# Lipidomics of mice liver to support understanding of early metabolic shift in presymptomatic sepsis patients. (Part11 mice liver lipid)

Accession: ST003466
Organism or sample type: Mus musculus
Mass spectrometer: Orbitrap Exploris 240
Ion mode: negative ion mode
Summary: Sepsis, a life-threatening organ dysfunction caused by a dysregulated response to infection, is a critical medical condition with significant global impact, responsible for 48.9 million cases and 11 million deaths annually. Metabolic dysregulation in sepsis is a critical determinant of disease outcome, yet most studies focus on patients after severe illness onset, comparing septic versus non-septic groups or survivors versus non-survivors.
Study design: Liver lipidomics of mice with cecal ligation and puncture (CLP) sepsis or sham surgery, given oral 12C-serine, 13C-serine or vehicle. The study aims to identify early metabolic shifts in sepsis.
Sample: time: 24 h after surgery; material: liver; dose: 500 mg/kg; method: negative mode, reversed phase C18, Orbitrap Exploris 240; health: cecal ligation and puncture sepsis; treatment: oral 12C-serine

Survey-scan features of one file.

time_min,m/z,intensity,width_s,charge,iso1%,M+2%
2.15,643.184,1.1e5,4,-,-,-
2.15,305.216,1.0e5,4,-,-,-
2.15,293.179,9.7e4,4,-,-,-
2.15,308.907,9.0e4,27,-,-,-
2.15,446.845,8.7e4,6,-,-,-
2.15,316.887,8.6e4,9,-,-,-
2.15,328.881,8.4e4,11,-,-,-
2.15,204.957,8.4e4,29,-,-,-
2.15,554.869,8.3e4,11,-,-,-
2.15,489.154,7.9e4,4,-,-,-
2.15,248.849,7.2e4,10,-,-,-
2.15,621.056,7.1e4,3,-,-,-
2.15,514.833,7.0e4,6,-,-,-
2.15,524.849,6.9e4,9,-,-,-
2.15,520.832,6.1e4,15,-,-,-
2.15,475.160,6.1e4,3,-,-,-
2.15,390.873,5.9e4,36,-,-,-
2.15,353.200,5.4e4,5,-,-,-
2.15,588.820,5.1e4,47,-,-,-
2.15,497.156,5.0e4,6,-,-,-
2.15,344.135,4.9e4,5,-,-,-
2.15,435.208,4.9e4,4,-,-,-
2.16,474.192,2.1e5,5,1,28,-
2.16,801.399,2.1e5,4,1,57,97
2.16,683.505,1.9e5,3,1,52,-
2.16,805.395,1.7e5,4,1,61,44
2.16,459.291,1.5e5,4,1,18,-
2.16,310.870,1.5e5,9,-,-,-
2.16,291.200,1.5e5,4,-,-,-
2.16,491.155,1.4e5,6,-,-,-
2.16,343.995,1.3e5,7,-,-,-
2.16,542.179,1.2e5,4,1,26,-
2.16,752.510,1.1e5,3,-,-,-
2.16,672.137,1.1e5,4,-,-,-
2.16,378.858,1.1e5,8,-,-,-
2.16,203.074,9.9e4,5,-,-,-
2.16,486.192,9.4e4,5,1,46,-
2.16,735.519,8.9e4,3,-,-,-
2.16,488.155,8.9e4,6,-,-,-
2.16,586.820,8.9e4,27,-,-,-
2.16,201.071,8.8e4,5,-,-,-
2.16,456.862,8.5e4,12,-,-,-
2.16,309.174,8.3e4,5,-,-,-
2.16,576.802,7.9e4,8,-,-,-
2.16,485.156,7.4e4,4,-,-,-
2.16,564.830,7.1e4,17,-,-,-
2.16,471.254,6.2e4,3,-,-,-
2.16,800.403,5.9e4,4,-,-,-
2.16,619.057,5.5e4,3,-,-,-
2.16,324.882,5.5e4,10,-,-,-
2.16,319.889,5.4e4,7,-,-,-
2.16,323.884,5.4e4,13,-,-,-
2.16,491.359,5.2e4,5,-,-,-
2.16,212.929,5.0e4,16,-,-,-
2.17,638.833,1.5e5,17,-,-,-
2.17,412.192,1.3e5,5,-,-,-
2.17,503.155,1.1e5,6,1,24,-
2.17,584.284,8.9e4,5,-,-,-
2.17,644.790,7.8e4,5,-,-,-
2.17,382.145,7.2e4,4,-,-,-
2.17,654.807,7.1e4,12,-,-,-
2.17,452.845,6.0e4,9,-,-,-
2.17,428.270,5.6e4,5,-,-,-
2.17,622.856,4.9e4,9,-,-,-
2.19,458.128,1.6e5,7,-,-,-
2.19,452.139,1.0e5,8,-,-,-
2.19,500.156,7.8e4,5,-,-,-
2.19,508.816,5.8e4,29,-,-,-
2.19,592.837,5.6e4,9,-,-,-
2.19,246.852,5.2e4,15,-,-,-
2.20,489.246,2.0e5,4,-,-,-
2.20,494.105,2.0e5,5,1,25,-
2.20,491.115,1.3e5,5,-,-,-
2.20,513.117,1.2e5,5,-,-,-
2.20,515.114,8.0e4,5,-,-,-
2.20,537.268,7.4e4,7,-,-,-
2.20,518.244,6.8e4,3,-,-,-
2.20,479.138,6.8e4,7,-,-,-
2.20,492.831,5.7e4,45,-,-,-
2.21,465.207,1.7e5,3,1,22,-
2.21,432.161,1.1e5,3,1,31,-
2.21,437.212,5.3e4,4,-,-,-
2.22,515.190,1.4e5,3,1,38,-
2.22,464.074,9.0e4,3,-,-,-
2.22,403.158,5.5e4,3,-,-,-
2.22,433.190,4.9e4,3,-,-,-
2.23,466.071,1.1e5,3,-,-,-
2.25,211.949,5.7e4,54,-,-,-
2.25,222.985,5.4e4,9,-,-,-
2.28,254.957,1.3e5,10,-,-,-
2.28,232.764,1.0e5,9,-,-,-
2.33,464.315,6.6e4,4,-,-,-
2.34,577.084,1.0e5,3,1,38,-
2.36,421.138,1.5e5,4,1,25,-
2.36,461.116,1.3e5,3,1,39,-
2.36,424.155,1.0e5,3,1,44,-
2.36,507.121,6.4e4,5,-,-,-
2.36,219.892,6.1e4,5,-,-,-
2.36,221.889,5.3e4,7,-,-,-
2.36,499.124,5.0e4,4,-,-,-
2.38,441.207,2.5e5,4,1,24,-
2.38,450.103,2.3e5,4,1,16,55
2.38,380.165,2.1e5,4,1,28,-
2.38,279.233,1.8e5,3,-,-,-
2.38,444.068,1.4e5,4,1,26,-
2.38,413.212,1.1e5,4,1,23,-
2.38,675.122,9.6e4,3,-,-,-
2.38,533.236,9.2e4,4,-,-,-
2.38,500.086,9.1e4,4,1,34,75
2.38,441.117,7.7e4,3,-,-,-
2.38,607.136,7.7e4,4,-,-,-
2.38,539.149,7.5e4,3,-,-,-
2.38,229.921,7.4e4,54,-,-,-
2.38,725.424,6.6e4,3,-,-,-
2.38,737.093,6.4e4,4,-,-,-
2.38,485.215,6.4e4,4,-,-,-
2.38,470.161,6.1e4,3,-,-,-
2.38,415.097,5.6e4,3,-,-,-
2.38,464.155,5.2e4,3,-,-,-
2.38,669.107,5.1e4,3,-,-,-
2.38,675.441,4.9e4,3,-,-,-
2.38,457.219,4.9e4,4,-,-,-
2.39,560.990,5.8e4,4,-,-,-
2.39,727.476,5.8e4,4,1,62,-
2.39,805.081,5.7e4,4,-,-,-
2.40,216.781,5.2e4,70,-,-,-
2.42,494.325,5.0e4,5,2,36,-
2.51,419.180,1.8e5,4,1,27,-
2.56,234.761,6.6e4,36,-,-,-
2.58,230.766,5.9e4,46,-,-,-
2.63,313.054,6.3e4,48,-,-,-
2.71,203.978,5.4e4,34,-,-,-
2.75,205.840,1.7e5,36,-,-,-
2.78,419.180,2.2e5,3,1,26,-
2.80,221.842,2.8e5,47,-,-,-
2.80,257.819,1.3e5,37,-,-,-
2.80,215.868,1.2e5,48,-,-,-
2.81,255.822,1.3e5,36,-,-,-
2.81,252.997,1.2e5,49,-,-,-
2.81,261.892,6.1e4,36,-,-,-
2.81,231.917,5.8e4,8,-,-,-
2.81,242.898,5.0e4,34,-,-,-
2.82,263.889,5.6e4,15,-,-,-
2.83,218.817,5.1e4,34,-,-,-
2.87,207.837,1.9e5,36,-,-,-
2.87,228.846,6.0e4,36,-,-,-
2.87,460.875,5.9e4,121,-,-,-
2.89,296.882,5.7e4,149,-,-,-
2.91,725.122,1.3e5,5,1,55,39
2.91,209.834,7.4e4,36,-,-,-
2.95,204.974,1.7e5,46,-,-,-
2.95,217.866,8.5e4,48,-,-,-
2.98,518.143,1.7e5,5,1,25,97
2.98,505.172,1.1e5,4,1,31,-
2.99,492.195,2.2e5,5,1,32,29
2.99,445.275,2.1e5,3,1,23,-
2.99,523.253,8.4e4,4,-,-,-
2.99,486.160,6.1e4,4,-,-,-
2.99,517.277,5.9e4,4,-,-,-
3.00,502.223,1.1e5,4,-,-,-
3.00,400.155,7.1e4,5,-,-,-
3.00,417.118,7.0e4,4,-,-,-
3.00,457.298,6.9e4,3,-,-,-
3.00,834.550,5.5e4,15,-,-,-
3.00,414.118,5.2e4,4,-,-,-
3.00,433.219,5.0e4,5,-,-,-
3.01,417.207,2.0e5,5,1,20,-
3.01,389.212,9.0e4,3,-,-,-
3.01,703.477,8.4e4,5,1,42,-
3.01,713.093,8.1e4,4,-,-,-
3.01,509.237,7.8e4,5,1,37,-
3.01,651.122,7.6e4,4,-,-,-
3.01,583.136,7.6e4,5,-,-,-
3.01,677.424,7.1e4,3,-,-,-
3.01,781.081,5.8e4,4,-,-,-
3.01,280.941,5.6e4,37,-,-,-
3.01,627.442,5.3e4,3,-,-,-
3.01,388.874,5.3e4,22,-,-,-
3.01,515.149,5.0e4,3,-,-,-
3.03,356.166,1.8e5,5,1,23,-
3.03,594.395,1.6e5,3,1,41,-
3.03,426.103,1.3e5,5,1,19,61
3.03,420.068,1.2e5,6,-,-,-
3.03,255.233,1.0e5,5,-,-,-
3.03,476.086,8.6e4,5,1,26,70
3.03,440.155,6.2e4,3,-,-,-
3.03,491.359,6.1e4,4,1,48,-
3.03,415.117,5.6e4,3,-,-,-
3.04,397.138,1.4e5,5,1,26,-
3.05,219.892,5.3e4,8,-,-,-
3.07,313.054,5.2e4,4,-,-,-
3.08,252.997,1.2e5,5,-,-,-
3.08,502.138,8.2e4,4,-,-,-
3.08,261.892,7.4e4,3,-,-,-
3.10,486.160,1.2e5,7,-,-,-
3.10,480.170,7.3e4,7,-,-,-
3.10,246.852,5.0e4,13,-,-,-
3.11,759.539,1.3e5,6,-,-,-
3.11,308.935,6.8e4,15,-,-,-
3.11,498.848,6.2e4,145,-,-,-
3.11,612.315,6.1e4,5,-,-,-
3.11,506.175,4.9e4,6,-,-,-
3.13,772.454,1.8e5,3,1,40,-
3.13,377.273,1.7e5,7,1,21,-
3.13,457.298,1.7e5,5,1,28,-
3.13,517.186,1.1e5,4,-,-,-
3.13,491.359,1.1e5,6,-,-,-
3.13,762.425,1.1e5,3,-,-,-
3.13,446.845,1.0e5,5,-,-,-
3.13,487.322,7.9e4,5,-,-,-
3.13,424.911,7.3e4,79,-,-,-
3.13,356.923,7.0e4,110,-,-,-
3.13,353.200,6.9e4,5,-,-,-
3.13,807.096,6.9e4,3,-,-,-
3.13,503.192,6.6e4,3,-,-,-
3.13,201.071,6.5e4,9,-,-,-
3.13,768.156,6.3e4,4,-,-,-
3.13,323.885,5.9e4,7,-,-,-
3.13,324.882,5.4e4,9,-,-,-
3.13,508.816,5.3e4,7,-,-,-
3.13,456.301,5.3e4,4,-,-,-
3.14,339.199,2.8e5,5,1,23,-
3.14,248.900,2.6e5,5,-,-,-
3.14,277.184,2.6e5,4,1,21,-
3.14,310.931,2.4e5,161,-,-,-
3.14,265.148,2.4e5,4,-,-,-
3.14,508.876,2.3e5,12,-,-,-
3.14,570.211,2.2e5,4,1,27,-
3.14,291.200,2.2e5,4,1,14,-
3.14,739.567,2.1e5,4,1,42,-
3.14,632.181,2.0e5,4,1,34,-
3.14,603.228,1.8e5,4,-,-,-
3.14,791.582,1.8e5,3,1,52,-
3.14,403.306,1.8e5,3,-,-,-
3.14,859.459,1.6e5,4,1,77,76
3.14,203.087,1.5e5,7,-,-,-
3.14,281.249,1.4e5,4,-,-,-
3.14,843.489,1.4e5,3,-,-,-
3.14,700.169,1.4e5,4,-,-,-
3.14,305.216,1.3e5,4,-,-,-
3.14,535.181,1.2e5,3,-,-,-
3.14,316.887,1.1e5,5,-,-,-
3.14,309.174,1.1e5,5,-,-,-
3.14,677.139,1.1e5,3,-,-,-
3.14,840.488,1.1e5,3,1,83,-
3.14,1005.500,1.0e5,3,-,-,-
3.14,531.185,1.0e5,7,-,-,-
3.14,609.152,9.5e4,3,-,-,-
3.14,446.906,8.5e4,131,-,-,-
3.14,516.187,8.4e4,5,-,-,-
3.14,203.074,7.9e4,7,-,-,-
3.14,514.832,7.4e4,5,-,-,-
3.14,534.183,7.0e4,3,-,-,-
3.14,417.112,6.8e4,3,-,-,-
3.14,513.188,6.8e4,4,-,-,-
3.14,533.184,6.8e4,5,-,-,-
3.14,859.570,6.8e4,3,1,57,-
3.14,739.109,6.7e4,3,-,-,-
3.14,289.938,6.6e4,6,-,-,-
3.14,458.861,6.6e4,5,-,-,-
3.14,501.191,5.6e4,3,-,-,-
3.14,762.139,5.1e4,4,-,-,-
3.14,254.917,4.9e4,7,-,-,-
3.15,378.918,2.1e5,139,-,-,-
3.15,343.994,1.3e5,6,-,-,-
3.15,671.215,1.3e5,5,-,-,-
3.15,857.461,1.2e5,4,1,69,-
3.15,519.186,1.2e5,5,1,29,-
3.15,293.179,1.2e5,5,-,-,-
3.15,529.184,1.0e5,6,-,-,-
3.15,709.520,8.8e4,3,-,-,-
3.15,518.186,8.2e4,5,-,-,-
3.15,760.543,7.5e4,5,-,-,-
3.15,440.223,7.5e4,5,-,-,-
3.15,384.875,7.3e4,5,-,-,-
3.15,706.821,6.8e4,40,-,-,-
3.15,532.183,6.7e4,4,-,-,-
3.15,344.135,6.3e4,4,-,-,-
3.15,638.198,6.3e4,4,-,-,-
3.15,514.224,6.0e4,4,-,-,-
3.15,530.187,6.0e4,5,-,-,-
3.15,290.934,5.7e4,5,-,-,-
3.15,500.192,5.5e4,3,-,-,-
3.15,394.891,5.2e4,8,-,-,-
3.15,449.312,5.0e4,5,-,-,-
3.16,576.863,1.2e5,140,-,-,-
3.16,410.176,1.2e5,6,1,27,-
3.16,443.223,1.1e5,5,-,-,-
3.17,493.204,1.4e5,7,-,-,-
3.17,494.191,1.1e5,6,1,26,-
3.17,525.187,7.8e4,6,-,-,-
3.17,248.849,5.8e4,18,-,-,-
3.17,560.182,5.7e4,5,-,-,-
3.18,522.136,2.3e5,4,-,-,-
3.18,517.277,1.7e5,3,1,26,-
3.18,545.272,1.6e5,4,-,-,-
3.18,505.172,1.5e5,8,-,-,-
3.18,543.145,1.0e5,4,-,-,-
3.18,507.169,5.6e4,7,-,-,-
3.18,444.087,5.5e4,8,-,-,-
3.18,516.147,5.2e4,3,-,-,-
3.19,541.149,1.1e5,4,-,-,-
3.19,465.247,7.8e4,13,-,-,-
3.19,535.289,5.5e4,18,-,-,-
3.21,263.889,6.0e4,49,-,-,-
3.26,651.103,8.7e4,4,1,57,49
3.27,736.519,8.8e4,4,1,51,-
3.29,762.535,5.9e4,3,-,-,-
3.32,504.135,7.3e4,48,-,-,-
3.33,306.937,8.9e4,11,-,-,-
3.41,303.939,6.7e4,39,-,-,-
3.45,418.072,6.2e4,47,-,-,-
3.49,815.486,8.4e4,3,1,46,-
3.57,220.814,6.0e4,42,-,-,-
3.59,223.840,6.1e4,49,-,-,-
3.60,297.107,6.7e4,7,-,-,-
3.65,882.550,6.1e4,7,1,57,-
3.66,416.074,5.9e4,49,-,-,-
3.67,352.854,4.9e4,5,-,-,-
3.71,538.411,9.3e4,4,1,40,-
3.71,835.553,8.9e4,11,1,39,-
3.71,209.834,7.5e4,47,-,-,-
3.72,818.555,1.1e5,5,1,57,-
3.72,933.488,5.5e4,4,1,70,-
3.74,799.141,1.0e5,4,1,77,57
3.75,590.446,1.5e5,4,1,34,-
3.78,578.141,1.6e5,6,1,52,45
3.78,443.247,1.6e5,5,1,31,-
3.78,568.112,1.4e5,5,1,37,67
3.78,767.486,1.1e5,4,1,53,-
3.79,834.550,1.7e5,12,-,-,-
3.82,794.497,9.7e4,6,1,40,-
3.82,791.485,9.5e4,5,1,39,-
3.84,858.550,7.3e4,5,1,42,-
3.88,818.555,9.6e4,5,1,48,-
3.88,917.540,5.2e4,3,1,72,-
3.90,207.837,2.4e5,48,-,-,-
3.90,205.840,2.1e5,48,-,-,-
3.91,841.502,2.0e5,5,1,59,22
3.96,602.446,1.5e5,5,1,45,-
3.97,560.435,1.6e5,5,1,36,-
3.98,514.893,4.9e4,73,-,-,-
3.99,219.892,6.5e4,15,-,-,-
4.00,495.221,2.8e5,5,1,24,-
4.00,445.239,1.6e5,4,1,20,-
4.00,448.099,1.3e5,5,-,-,-
4.00,504.116,9.1e4,4,-,-,-
4.00,283.264,7.9e4,4,-,-,-
4.00,221.889,7.9e4,7,-,-,-
4.00,537.268,7.4e4,5,-,-,-
4.00,731.508,7.0e4,5,-,-,-
4.00,300.902,6.8e4,165,-,-,-
4.00,417.244,5.5e4,5,-,-,-
4.00,650.458,5.4e4,3,-,-,-
4.00,419.128,5.1e4,3,-,-,-
4.01,402.163,2.5e5,5,1,26,36
4.01,384.196,2.1e5,3,1,27,-
4.01,454.134,1.3e5,5,1,28,67
4.01,425.169,1.1e5,5,1,30,-
4.01,428.187,9.6e4,5,1,35,-
4.01,468.186,7.2e4,3,-,-,-
4.01,506.114,6.7e4,4,1,53,-
4.02,242.898,7.5e4,98,-,-,-
4.02,491.359,6.1e4,6,1,26,-
4.02,445.149,5.6e4,6,-,-,-
4.02,566.835,5.2e4,16,-,-,-
4.04,887.464,6.6e4,4,1,52,-
4.04,225.799,6.1e4,3,-,-,-
4.04,953.478,5.5e4,4,-,-,-
4.05,885.490,1.7e5,5,1,55,-
4.05,947.459,7.4e4,5,1,75,-
4.05,1015.447,6.0e4,5,1,52,-
4.08,855.502,1.0e5,5,1,51,-
4.08,384.161,5.6e4,7,-,-,-
4.09,510.197,1.3e5,4,1,27,53
4.09,548.171,9.2e4,4,-,-,-
4.09,546.174,7.7e4,4,-,-,-
4.09,672.449,5.1e4,4,-,-,-
4.09,216.781,5.0e4,22,-,-,-
4.10,764.550,1.5e5,5,1,52,-
4.11,259.934,7.0e4,83,-,-,-
4.16,743.486,1.2e5,5,1,43,-
4.22,604.461,2.1e5,5,1,35,-
4.27,418.071,5.2e4,31,-,-,-
4.33,616.461,9.2e4,6,1,44,-
4.35,819.517,7.5e4,5,1,50,-
4.37,200.859,6.1e4,13,-,-,-
4.40,837.490,1.1e5,5,1,49,-
4.40,822.529,7.0e4,5,1,55,-
4.41,855.502,6.5e4,4,1,49,-
4.41,899.460,5.9e4,5,-,-,-
4.48,686.464,5.6e4,5,-,-,-
4.48,244.895,5.0e4,72,-,-,-
4.49,346.177,1.4e5,4,1,24,-
4.49,818.488,5.1e4,4,-,-,-
4.56,831.502,1.2e5,5,1,47,-
4.57,822.529,7.4e4,6,1,39,-
4.61,368.889,7.1e4,124,-,-,-
4.62,618.477,2.5e5,5,1,42,12
4.63,574.451,1.6e5,5,1,38,-
